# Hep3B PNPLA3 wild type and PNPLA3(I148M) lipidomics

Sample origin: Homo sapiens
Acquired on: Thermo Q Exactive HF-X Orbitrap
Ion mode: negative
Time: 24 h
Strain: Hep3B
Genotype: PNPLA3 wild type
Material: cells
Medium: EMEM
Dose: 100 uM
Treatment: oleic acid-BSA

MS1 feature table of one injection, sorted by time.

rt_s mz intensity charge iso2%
1283 608.8930 4.0e4 - -
1284 639.5938 1.0e5 - -
1284 541.4837 8.0e4 - -
1285 569.5147 5.5e4 - -
1286 663.6662 9.2e4 - -
1286 234.9292 8.7e4 - -
1286 777.6338 3.9e4 - -
1287 813.5979 3.6e5 1 14
1287 797.6028 2.2e5 1 14
1287 793.6295 1.2e5 1 -
1287 719.5861 7.6e4 - -
1287 839.6179 5.1e4 - -
1287 843.5927 4.6e4 - -
1287 546.9265 3.8e4 - -
1288 735.5817 1.9e5 1 -
1288 762.6012 1.1e5 1 -
1288 859.5877 1.1e5 1 25
1288 715.6137 7.9e4 - -
1288 640.9117 4.3e4 - -
1288 789.8072 3.8e4 - -
1289 792.8603 5.3e4 - -
1289 299.9796 4.7e4 - -
1289 364.8793 4.0e4 - -
1289 352.9880 3.9e4 - -
1290 606.9474 7.3e4 - -
1290 202.9391 7.1e4 - -
1290 280.8984 5.6e4 - -
1290 646.8566 5.1e4 - -
1290 529.4717 3.8e4 - -
1290 528.9308 3.6e4 - -
1291 637.5904 3.9e4 - -
1291 330.0360 3.7e4 - -
1292 248.9693 8.0e4 - -
1292 657.4746 4.1e4 - -
1292 1008.9007 4.0e4 - -
1293 985.8445 1.8e5 1 -
1293 668.6267 4.3e4 - -
1293 297.2434 4.2e4 - -
1293 317.9649 4.0e4 - -
1294 400.9092 1.4e5 - -
1294 332.9219 1.3e5 - -
1294 430.0690 8.8e4 - -
1294 959.8284 6.9e4 - -
1294 371.9010 5.3e4 - -
1294 266.9323 4.9e4 - -
1294 460.1186 4.4e4 - -
1294 248.7134 4.2e4 - -
1295 300.9751 1.8e5 - -
1295 267.0099 1.6e5 - -
1295 204.9700 1.5e5 - -
1295 333.9380 8.7e4 - -
1295 362.9407 8.6e4 - -
1295 214.4733 8.1e4 - -
1295 359.0707 7.0e4 - -
1295 317.9512 7.0e4 1 -
1295 240.9284 5.2e4 - -
1296 274.9766 2.0e5 - -
1296 248.9845 6.4e4 - -
1296 640.5951 6.0e4 - -
1296 751.7169 4.1e4 - -
1297 303.9135 5.6e4 - -
1297 672.8596 5.1e4 - -
1297 460.9433 3.8e4 - -
1297 553.5022 3.7e4 - -
1298 374.9065 1.3e5 - -
1298 430.9276 5.7e4 - -
1298 248.9315 5.6e4 - -
1298 206.9421 5.2e4 - -
1298 439.8884 4.5e4 - -
1298 203.9406 4.1e4 - -
1299 536.8838 1.6e5 - -
1299 584.5332 9.0e4 - -
1299 667.6243 8.8e4 - -
1299 296.8929 8.7e4 - -
1299 485.4199 8.3e4 - -
1299 695.6551 7.5e4 1 -
1299 737.5808 6.4e4 1 -
1299 578.8688 6.3e4 - -
1299 724.8732 5.6e4 - -
1299 367.9607 5.4e4 - -
1299 597.5461 4.8e4 - -
1299 506.9816 4.7e4 - -
1299 352.9880 4.7e4 - -
1299 640.9115 4.3e4 - -
1299 546.9269 4.2e4 - -
1299 364.8789 4.1e4 - -
1300 555.4987 2.8e5 1 -
1300 813.5979 2.3e5 1 -
1300 249.0288 1.2e5 - -
1300 436.9494 1.1e5 - -
1300 859.5875 7.9e4 1 -
1300 612.5644 7.9e4 - -
1300 410.9514 7.9e4 - -
1300 229.9054 5.7e4 - -
1300 723.6861 5.5e4 - -
1300 674.9347 5.1e4 - -
1300 469.9131 4.4e4 - -
1300 581.1381 4.0e4 - -
1300 735.5819 2.1e5 - -
1300 656.8854 1.9e5 - -
1300 797.6023 1.3e5 - -
1300 762.6015 9.0e4 1 -
1300 510.8815 7.2e4 - -
1300 273.9805 5.9e4 - -
1300 514.4544 5.1e4 - -
1300 646.8569 4.1e4 - -
1302 468.8964 1.0e5 - -
1303 241.9960 8.2e4 - -
1303 678.6855 7.5e4 - -
1303 595.5680 3.8e4 - -
1304 999.8599 5.7e4 1 -
1305 225.0073 3.6e4 - -
1306 404.9293 5.9e4 - -
1306 336.9417 4.5e4 - -
1308 973.8447 4.2e4 - -
1309 565.5565 1.5e5 - -
1309 551.5410 1.3e5 - -
1309 482.4660 1.2e5 - -
1309 705.7132 1.2e5 1 -
1309 531.4085 5.7e4 - -
1309 587.4719 5.1e4 - -
1309 748.7637 4.4e4 - -
1309 615.5028 4.0e4 - -
1309 767.7501 3.8e4 - -
1310 677.6818 1.3e5 - -
1310 593.5882 1.2e5 - -
1310 241.9961 1.2e5 2 -
1310 691.6973 1.1e5 1 -
1310 733.7446 8.8e4 1 -
1310 804.5763 6.6e4 1 -
1310 486.9963 6.2e4 - -
1310 789.8068 5.5e4 - -
1310 539.5050 5.1e4 - -
1310 775.7910 4.7e4 1 -
1310 503.8816 3.8e4 - -
1310 402.9846 1.7e5 - -
1310 579.5723 1.2e5 - -
1310 297.1529 7.8e4 - -
1310 376.9035 6.1e4 - -
1310 559.4400 6.0e4 - -
1310 604.8718 5.8e4 - -
1310 265.1479 5.2e4 - -
1310 556.8808 4.8e4 - -
1310 444.8909 4.6e4 - -
1310 242.9946 4.4e4 - -
1310 567.5367 4.1e4 1 -
1310 390.8811 3.8e4 - -
1310 486.0026 3.6e4 - -
1311 495.4783 2.2e5 - -
1311 537.5252 1.9e5 1 -
1311 325.1842 1.7e5 1 -
1311 374.9066 1.4e5 - -
1311 607.6036 1.0e5 1 -
1311 339.1999 9.2e4 - -
1311 719.7291 8.4e4 1 -
1311 761.7756 7.3e4 1 -
1311 426.4035 6.2e4 - -
1311 525.4706 5.5e4 - -
1311 392.9562 4.8e4 - -
1311 465.4315 4.4e4 - -
1311 484.4455 4.2e4 - -
1311 739.7185 3.8e4 - -
1311 542.4680 3.7e4 - -
1312 311.1687 1.9e5 1 -
1312 498.1534 6.7e4 - -
1312 552.5445 6.6e4 1 -
1312 594.5914 5.8e4 - -
1312 773.6422 4.2e4 1 -
1312 396.9677 4.0e4 - -
1312 488.8932 3.6e4 - -
1313 306.9190 1.9e5 - -
1313 803.8231 4.0e4 - -
1314 470.9720 1.6e5 - -
1314 1013.8764 9.2e4 1 -
1314 435.8940 6.7e4 - -
1314 453.9260 4.3e4 - -
1314 532.9426 3.9e4 - -
1315 308.9161 6.6e4 - -
1315 387.1023 3.6e4 - -
1316 536.8840 1.8e5 - -
1316 250.1088 1.2e5 - -
1316 247.8194 1.1e5 - -
1316 296.8928 8.1e4 - -
1316 333.9380 7.5e4 - -
1316 430.0691 6.9e4 - -
1316 407.1687 5.9e4 - -
1316 324.9684 4.2e4 - -
1316 454.9984 3.8e4 - -
1317 204.9700 1.4e5 - -
1317 214.4738 7.9e4 - -
1317 359.0707 5.8e4 - -
1317 265.9506 4.8e4 - -
1317 503.9359 3.9e4 - -
1318 504.9365 3.2e5 - -
1318 286.0269 1.5e5 - -
1318 348.9541 5.5e4 - -
1318 473.2826 5.1e4 - -
1318 566.9015 4.6e4 - -
1318 364.8794 4.4e4 - -
1318 300.9021 4.2e4 - -
1319 538.9596 1.3e5 - -
1319 460.9434 4.6e4 - -
1319 249.0280 8.1e4 - -
1319 248.9797 6.1e4 - -
1319 367.9607 4.9e4 - -
1320 274.9767 2.3e5 - -
1320 248.9761 7.9e4 - -
1320 410.9515 6.7e4 - -
1320 229.9056 5.7e4 - -
1320 226.9110 4.1e4 - -
1321 248.9724 3.4e5 - -
1321 275.0765 3.6e4 - -
1322 352.9880 3.8e4 - -
1325 723.6863 6.8e4 - -
1326 779.7486 3.7e4 - -
1326 793.6294 1.7e5 - -
1328 315.2539 4.2e4 - -
1328 840.6213 3.9e4 1 -
1328 553.5023 3.9e4 - -
1329 844.5959 4.9e4 - -
1330 797.6028 3.5e5 1 14
1330 811.5823 4.7e4 1 -
1330 299.9797 3.6e4 - -
1331 859.5877 1.8e5 1 29
1332 843.5931 7.3e4 - -
1335 248.9761 7.2e4 - -
1335 248.9406 5.2e4 - -
1335 541.4646 4.8e4 - -
1335 203.9285 4.6e4 - -
1335 624.8684 4.5e4 - -
1335 622.6228 4.0e4 - -
1336 296.8929 7.1e4 - -
1336 747.7605 6.9e4 - -
1336 280.8983 5.4e4 - -
1336 295.9513 4.7e4 - -
1336 221.1544 4.5e4 - -
1336 248.9846 4.4e4 - -
1336 248.9316 4.2e4 - -
1336 442.8939 1.3e5 - -
1336 249.0317 1.1e5 - -
1336 510.8813 9.2e4 - -
1336 248.8844 8.2e4 - -
1336 578.8691 7.3e4 - -
1336 469.9131 6.8e4 - -
1336 401.9256 5.6e4 - -
1337 273.9805 5.6e4 - -
1337 646.8566 5.5e4 - -
1337 248.9692 4.7e4 - -
1337 528.9307 3.8e4 - -
1338 248.8876 1.1e5 - -
1338 546.9268 4.6e4 - -
1339 248.8911 8.8e4 - -
1339 512.8789 3.7e4 - -
1340 742.9226 4.3e4 - -
1342 243.1601 3.7e4 - -
1343 214.4709 6.7e4 - -
1344 606.9474 7.8e4 - -
1344 596.9187 3.7e4 - -
1349 249.0352 6.8e4 - -
1354 329.2333 4.5e4 - -
1357 599.5074 3.8e4 - -
1362 248.9724 2.8e5 - -
1363 299.2591 4.2e4 - -
1364 248.8860 5.8e4 - -
1365 541.4846 1.1e5 - -
1365 571.4762 4.6e4 - -
1366 468.4502 1.0e5 - -
1367 248.9692 4.8e4 - -
1367 369.3375 4.8e4 - -
1367 569.4944 3.8e4 - -
1369 751.7169 4.1e4 - -
1372 674.9347 6.8e4 - -
1373 249.0348 5.1e4 - -
1375 717.6115 4.0e4 - -
1379 770.5743 5.9e4 - -
1380 611.5624 1.9e5 - -
1382 249.0346 4.3e4 - -
1384 1079.8577 4.2e4 - -
1388 769.5703 1.2e5 - -
1388 541.4642 5.5e4 - -
1388 823.6237 3.8e4 - -
1389 214.4732 6.8e4 - -
1389 242.9945 4.0e4 - -
1391 667.6251 9.7e4 - -
1393 529.4712 4.6e4 - -
1394 514.4544 4.7e4 - -
1394 621.4754 4.3e4 - -
1394 1008.9010 4.0e4 - -
1395 1011.8708 9.6e4 - -
1395 845.5975 4.0e4 - -
1397 556.5019 1.7e5 - -
1397 637.5899 6.2e4 - -
1397 231.9853 3.8e4 - -
1398 513.4518 1.1e5 - -
1398 1018.8407 4.9e4 - -
1398 297.1620 4.3e4 - -
1398 482.3357 3.9e4 - -
1398 560.4431 3.7e4 - -
1398 688.9573 3.7e4 - -
1399 528.4700 1.9e5 - -
1399 713.6203 1.9e5 1 -
1399 584.5338 1.2e5 1 -
1399 582.5306 7.3e4 - -
1399 685.5885 6.4e4 - -
1399 513.4335 4.9e4 - -
1399 297.0590 4.4e4 - -
1399 699.6029 3.7e4 - -
1399 437.3997 3.7e4 - -
1400 453.4313 3.1e5 - -
1400 397.3686 1.7e5 - -
1400 609.5583 1.7e5 1 -
1400 249.0338 7.8e4 - -
1400 732.6250 6.6e4 - -
1400 204.9701 5.7e4 - -
1400 469.4260 4.2e4 - -
1400 740.8474 4.0e4 - -
1401 481.4626 3.2e5 - -
1401 701.5840 3.1e5 1 -
1401 467.4468 2.9e5 - -
1401 509.4937 2.9e5 1 -
1401 439.4155 2.8e5 1 -
1401 744.5987 1.1e5 - -
1401 483.4418 9.4e4 - -
1401 1012.8742 7.3e4 1 -
1401 773.6418 6.3e4 1 -
1401 599.5075 4.4e4 - -
1401 711.6539 4.2e4 - -
1401 860.8469 4.1e4 - -
1402 523.5094 2.0e5 1 -
1402 496.4818 1.0e5 - -
1402 455.4104 9.5e4 - -
1402 457.3882 8.2e4 - -
1402 383.3530 7.8e4 - -
1402 248.9481 7.3e4 - -
1402 511.4732 7.3e4 - -
1402 248.8853 7.2e4 - -
1402 566.5599 7.1e4 - -
1402 761.6045 6.6e4 - -
1402 469.4536 4.1e4 - -
1402 497.4395 3.8e4 - -
1403 499.4355 3.4e5 - -
1403 425.4001 2.2e5 - -
1403 411.3843 1.5e5 - -
1403 241.9959 1.1e5 - -
1403 454.4347 1.1e5 - -
1403 757.6464 8.4e4 1 -
1403 248.8903 7.4e4 - -
1403 277.1445 5.2e4 - -
1403 522.9141 4.4e4 - -
1403 625.5779 4.3e4 - -
1403 215.0045 4.3e4 - -
1403 615.5024 4.2e4 - -
1403 204.0409 3.7e4 - -
1404 581.5275 1.5e5 - -
1404 668.6263 6.5e4 - -
1404 681.6155 5.1e4 - -
1405 471.4041 7.2e4 - -
1405 214.4742 6.8e4 - -
1406 471.3871 3.9e4 - -
1410 1079.8575 3.6e4 - -
1411 569.5150 7.6e4 - -
1415 1096.8565 8.8e4 - -
1415 553.5021 4.2e4 - -
1417 862.5939 4.0e4 - -
1417 816.6068 4.0e4 - -
1419 811.5818 9.2e4 - -
1420 773.6413 5.9e4 - -
1420 530.3098 3.8e4 - -
1421 742.6322 5.9e4 - -
1422 1029.8724 1.0e5 - -
1423 769.5702 1.4e5 - -
1424 793.6291 3.0e5 - -
1428 484.4453 3.6e4 - -
1429 677.5437 6.5e4 - -
1429 1044.8567 4.2e4 - -
1429 658.4775 3.9e4 - -
1429 717.6113 3.9e4 - -
1430 649.5119 6.0e4 - -
1431 777.6338 1.2e5 - -
1433 823.6231 4.7e4 - -
1434 778.6372 6.4e4 - -
1434 713.5375 4.6e4 1 -
1435 1018.8401 3.7e4 - -
1436 839.6183 1.1e5 - -
1436 1097.8600 3.8e4 - -
1437 714.8441 4.3e4 - -
1438 688.9574 4.3e4 - -
1440 469.4261 3.6e4 - -
1440 640.5954 7.2e4 - -
1441 248.9450 5.5e4 - -
1441 650.6537 3.9e4 - -
1442 227.0922 5.8e4 - -
1442 542.4861 5.6e4 - -
1443 709.6464 2.6e5 - -
1443 695.6556 8.5e4 - -
1443 249.0344 4.7e4 - -
1443 239.1287 4.2e4 - -
1444 1027.8661 3.0e5 - -
1444 485.4197 1.2e5 1 -
1444 1079.8584 4.1e4 - -
